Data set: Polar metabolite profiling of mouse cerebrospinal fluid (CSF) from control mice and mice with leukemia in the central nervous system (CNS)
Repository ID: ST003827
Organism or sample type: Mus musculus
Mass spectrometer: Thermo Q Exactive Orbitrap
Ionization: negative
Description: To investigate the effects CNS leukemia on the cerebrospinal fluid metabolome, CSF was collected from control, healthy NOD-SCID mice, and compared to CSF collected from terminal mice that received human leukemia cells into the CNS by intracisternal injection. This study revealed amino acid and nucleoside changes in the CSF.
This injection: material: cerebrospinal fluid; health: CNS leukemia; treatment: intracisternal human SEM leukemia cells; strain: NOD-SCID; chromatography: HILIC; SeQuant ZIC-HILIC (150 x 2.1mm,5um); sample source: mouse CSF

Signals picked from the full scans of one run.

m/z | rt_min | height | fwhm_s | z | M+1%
94.981 | 10.63 | 1.1e7 | 14 | - | -
394.966 | 10.66 | 1.1e8 | 3 | 1 | 15
306.986 | 10.66 | 1.1e7 | 3 | 1 | 13
377.018 | 10.68 | 1.9e7 | 10 | 1 | 15
395.028 | 10.68 | 1.9e7 | 11 | 1 | 14
105.019 | 10.76 | 4.0e8 | 6 | 1 | 3
177.004 | 10.76 | 6.0e7 | 18 | 1 | 6
355.016 | 10.76 | 9.3e6 | 14 | 1 | 11
363.002 | 10.79 | 3.3e8 | 14 | 1 | 11
362.006 | 10.79 | 8.1e7 | 14 | - | -
96.970 | 10.81 | 1.9e7 | 16 | - | -
319.012 | 10.83 | 6.9e6 | 11 | 1 | 10
105.019 | 10.84 | 3.6e8 | 14 | - | -
133.014 | 10.84 | 3.3e7 | 13 | 1 | 5
99.009 | 10.84 | 1.1e7 | 13 | - | -
170.994 | 10.87 | 2.2e7 | 13 | 1 | 8
192.052 | 10.87 | 1.5e7 | 11 | 1 | 8
422.039 | 10.89 | 9.9e6 | 8 | 1 | 13
394.966 | 10.89 | 8.5e7 | 3 | 1 | 16
179.056 | 10.89 | 2.0e7 | 14 | 1 | 7
106.996 | 10.89 | 1.5e7 | 27 | - | -
349.023 | 10.89 | 1.2e7 | 18 | - | -
306.986 | 10.89 | 9.3e6 | 3 | 1 | 9
393.013 | 10.97 | 1.8e8 | 7 | 1 | 12
392.016 | 10.97 | 4.5e7 | 7 | - | -
217.035 | 10.97 | 7.5e6 | 17 | - | -
88.988 | 11.03 | 9.0e6 | 6 | - | -
128.035 | 11.05 | 1.3e7 | 14 | - | -
135.024 | 11.05 | 1.0e7 | 13 | - | -
423.023 | 11.08 | 5.0e8 | 31 | 1 | 13
422.027 | 11.08 | 1.2e8 | 31 | - | -
311.062 | 11.08 | 1.2e7 | 14 | 1 | 10
135.034 | 11.08 | 6.7e6 | 24 | - | -
135.030 | 11.11 | 1.4e9 | 22 | 1 | 5
207.015 | 11.11 | 3.2e8 | 19 | 1 | 7
394.966 | 11.11 | 9.0e7 | 3 | 1 | 12
415.037 | 11.11 | 1.9e7 | 19 | 1 | 13
379.033 | 11.11 | 1.7e7 | 27 | 1 | 11
437.019 | 11.11 | 1.7e7 | 3 | 1 | 13
306.986 | 11.11 | 9.8e6 | 3 | 1 | 8
351.038 | 11.11 | 8.8e6 | 29 | - | -
228.997 | 11.11 | 8.4e6 | 3 | - | -
135.035 | 11.13 | 9.7e6 | 21 | - | -
135.025 | 11.13 | 8.6e6 | 11 | - | -
456.993 | 11.21 | 5.9e6 | 24 | - | -
273.025 | 11.24 | 1.2e7 | 19 | - | -
89.024 | 11.24 | 9.0e6 | 24 | - | -
163.025 | 11.29 | 2.4e7 | 11 | - | -
75.009 | 11.29 | 1.3e7 | 6 | - | -
88.988 | 11.32 | 8.7e6 | 8 | - | -
335.074 | 11.35 | 7.2e6 | 13 | 1 | 13
394.966 | 11.42 | 4.5e7 | 3 | 1 | 16
88.988 | 11.42 | 9.6e6 | 10 | 1 | 3
123.999 | 11.42 | 7.7e6 | 162 | - | -
106.996 | 11.45 | 1.7e7 | 11 | - | -
394.966 | 11.50 | 5.0e7 | 3 | 1 | 16
145.014 | 11.50 | 1.1e7 | 19 | - | -
75.009 | 11.53 | 1.0e7 | 16 | - | -
335.007 | 11.56 | 9.8e7 | 12 | 1 | 10
334.011 | 11.56 | 2.5e7 | 12 | - | -
246.990 | 11.56 | 2.2e7 | 9 | 1 | 6
118.999 | 11.58 | 1.1e8 | 14 | 1 | 3
395.968 | 11.63 | 1.3e7 | 3 | - | -
396.960 | 11.63 | 6.1e6 | 3 | - | -
335.073 | 11.64 | 7.3e6 | 11 | 1 | 10
337.022 | 11.71 | 7.7e6 | 8 | 1 | 12
425.039 | 11.72 | 3.9e7 | 9 | 1 | 15
88.988 | 11.72 | 2.3e7 | 11 | - | -
424.042 | 11.72 | 9.2e6 | 9 | - | -
394.966 | 11.74 | 1.6e8 | 3 | 1 | 16
306.986 | 11.74 | 1.6e7 | 3 | 1 | 11
145.014 | 11.74 | 1.6e7 | 89 | - | -
94.981 | 11.74 | 1.2e7 | 35 | - | -
165.041 | 11.77 | 1.5e8 | 13 | 1 | 6
209.030 | 11.77 | 1.1e8 | 11 | 1 | 6
427.054 | 11.77 | 5.2e7 | 5 | 1 | 14
147.030 | 11.77 | 1.9e7 | 58 | - | -
426.058 | 11.77 | 1.4e7 | 5 | - | -
279.036 | 11.80 | 7.0e6 | 8 | 1 | 9
307.012 | 11.82 | 9.3e7 | 8 | 1 | 9
306.016 | 11.82 | 2.3e7 | 8 | - | -
88.988 | 11.85 | 3.3e8 | 8 | 1 | 2
304.996 | 11.85 | 1.4e7 | 14 | 1 | 9
263.022 | 11.85 | 6.2e6 | 13 | 1 | 6
88.988 | 11.90 | 3.3e8 | 13 | 1 | 2
220.940 | 11.90 | 9.5e7 | 14 | - | -
298.917 | 11.90 | 4.5e7 | 12 | - | -
148.955 | 11.90 | 2.0e7 | 16 | - | -
118.999 | 11.90 | 7.9e6 | 13 | - | -
394.966 | 11.93 | 1.9e8 | 3 | 1 | 16
306.986 | 11.93 | 2.1e7 | 3 | 1 | 13
257.982 | 11.93 | 1.3e7 | 4 | - | -
233.011 | 11.93 | 1.1e7 | 6 | 1 | 6
362.994 | 11.93 | 5.9e6 | 3 | 1 | 15
138.971 | 11.98 | 5.8e6 | 5 | - | -
88.988 | 12.06 | 1.5e8 | 6 | - | -
235.010 | 12.09 | 3.6e7 | 11 | 1 | 8
232.046 | 12.09 | 1.2e7 | 14 | 1 | 9
89.024 | 12.09 | 6.8e6 | 29 | - | -
276.036 | 12.09 | 5.6e6 | 14 | 1 | 12
96.960 | 12.14 | 4.2e7 | 13 | - | -
194.928 | 12.14 | 2.5e7 | 11 | - | -
191.020 | 12.23 | 1.1e8 | 15 | 1 | 7
173.009 | 12.23 | 2.1e7 | 13 | 1 | 6
111.009 | 12.23 | 9.9e6 | 15 | 1 | 7
129.019 | 12.25 | 2.4e7 | 55 | - | -
207.015 | 12.36 | 8.7e6 | 16 | 1 | 8
89.024 | 12.36 | 6.5e6 | 15 | - | -
248.041 | 12.44 | 2.5e7 | 11 | 1 | 8
204.051 | 12.44 | 1.0e7 | 13 | 1 | 8
105.019 | 12.47 | 3.8e7 | 13 | - | -
147.030 | 12.49 | 1.1e7 | 146 | - | -
394.966 | 12.51 | 9.4e7 | 3 | 1 | 17
306.986 | 12.51 | 8.7e6 | 3 | 1 | 11
123.999 | 12.60 | 1.2e7 | 43 | 1 | 7
197.987 | 12.63 | 1.5e8 | 139 | 1 | 7
153.997 | 12.66 | 1.2e8 | 136 | 1 | 6
307.031 | 12.66 | 3.5e7 | 12 | 1 | 12
106.996 | 12.66 | 2.5e7 | 76 | 1 | 7
89.024 | 12.74 | 6.2e6 | 265 | - | -
394.966 | 12.79 | 2.9e7 | 4 | 1 | 15
337.042 | 12.87 | 2.0e7 | 12 | 1 | 12
394.966 | 13.00 | 1.9e7 | 5 | 1 | 17
116.983 | 13.01 | 6.6e7 | 21 | 1 | 3
105.019 | 13.01 | 3.7e7 | 26 | - | -
135.030 | 13.03 | 5.7e7 | 32 | - | -
189.004 | 13.03 | 9.3e6 | 16 | 1 | 8
307.031 | 13.25 | 1.4e7 | 18 | 1 | 10
277.020 | 13.25 | 8.4e6 | 11 | 1 | 10
394.966 | 13.36 | 3.3e7 | 8 | 1 | 16
337.042 | 13.41 | 1.7e7 | 21 | - | -
347.026 | 13.46 | 1.3e7 | 15 | - | -
187.966 | 13.52 | 5.7e6 | 16 | 1 | 7
105.019 | 13.55 | 3.4e7 | 15 | - | -
394.966 | 13.59 | 2.5e7 | 3 | 1 | 17
135.030 | 13.71 | 5.3e7 | 42 | - | -
94.981 | 13.71 | 1.4e7 | 219 | - | -
105.019 | 13.82 | 3.1e7 | 6 | - | -
129.019 | 13.82 | 8.1e6 | 62 | - | -
373.042 | 13.84 | 1.4e7 | 15 | 1 | 16
394.966 | 14.09 | 5.2e7 | 3 | 1 | 15
153.997 | 14.09 | 2.8e7 | 62 | - | -
135.030 | 14.30 | 5.2e7 | 24 | - | -
105.019 | 14.30 | 3.2e7 | 18 | - | -
347.026 | 14.41 | 5.7e6 | 16 | 1 | 13
105.019 | 14.66 | 3.0e7 | 7 | - | -
135.030 | 14.68 | 5.4e7 | 16 | - | -
145.014 | 14.68 | 6.5e6 | 31 | - | -
112.937 | 14.76 | 5.6e6 | 21 | - | -
105.019 | 14.82 | 3.0e7 | 11 | - | -
153.997 | 14.90 | 2.5e7 | 133 | - | -
394.966 | 15.01 | 2.7e7 | 5 | 1 | 16
135.030 | 15.03 | 4.8e7 | 16 | - | -
394.966 | 15.22 | 3.7e7 | 5 | 1 | 17
145.014 | 15.22 | 6.1e6 | 42 | - | -
135.030 | 15.25 | 4.6e7 | 28 | - | -
105.019 | 15.50 | 2.5e7 | 6 | - | -
394.966 | 15.54 | 5.0e7 | 3 | 1 | 18
105.019 | 15.60 | 2.5e7 | 11 | - | -
410.961 | 15.60 | 8.7e6 | 17 | 1 | 15
105.019 | 15.79 | 2.4e7 | 7 | - | -
135.030 | 16.09 | 3.7e7 | 15 | - | -
394.966 | 16.09 | 2.3e7 | 3 | 1 | 15
94.981 | 16.12 | 1.3e7 | 28 | - | -
105.019 | 16.31 | 2.3e7 | 23 | - | -
394.966 | 16.36 | 1.8e7 | 3 | 1 | 15
105.019 | 16.61 | 2.2e7 | 7 | - | -
135.030 | 16.72 | 3.4e7 | 16 | - | -
105.019 | 16.88 | 2.1e7 | 19 | - | -
94.981 | 16.88 | 1.2e7 | 18 | - | -
100.986 | 16.96 | 2.4e7 | 6 | - | -
94.981 | 17.09 | 9.6e6 | 17 | - | -
140.978 | 17.15 | 7.9e6 | 13 | - | -
162.960 | 17.20 | 1.8e8 | 46 | - | -
228.932 | 17.20 | 1.7e8 | 44 | - | -
400.869 | 17.20 | 1.4e8 | 36 | - | -
294.904 | 17.20 | 9.8e7 | 40 | - | -
268.924 | 17.20 | 6.6e7 | 40 | 1 | 2
632.795 | 17.22 | 8.0e6 | 27 | - | -
718.764 | 17.22 | 1.4e7 | 30 | - | -
394.966 | 17.22 | 1.0e7 | 3 | 1 | 18
312.915 | 17.28 | 9.2e6 | 40 | - | -
367.883 | 17.30 | 4.4e7 | 32 | 1 | 5
166.957 | 17.30 | 3.9e7 | 40 | - | -
546.825 | 17.30 | 2.6e7 | 33 | 1 | 7
824.729 | 17.30 | 2.6e7 | 30 | 1 | 11
930.694 | 17.30 | 1.6e7 | 29 | - | -
140.978 | 17.30 | 9.5e6 | 37 | - | -
665.781 | 17.30 | 8.6e6 | 27 | 1 | 15
206.950 | 17.30 | 7.5e6 | 48 | - | -
738.760 | 17.30 | 6.7e6 | 25 | 1 | 11
334.897 | 17.32 | 1.3e8 | 38 | - | -
440.861 | 17.32 | 5.9e7 | 36 | - | -
347.886 | 17.32 | 4.5e7 | 32 | - | -
612.799 | 17.32 | 3.7e7 | 31 | 1 | 9
506.832 | 17.32 | 3.6e7 | 34 | 1 | 7
559.816 | 17.32 | 9.9e6 | 27 | 1 | 9
401.872 | 17.32 | 6.8e6 | 35 | - | -
144.976 | 17.33 | 1.4e7 | 43 | - | -
685.779 | 17.33 | 7.4e6 | 26 | 1 | 12
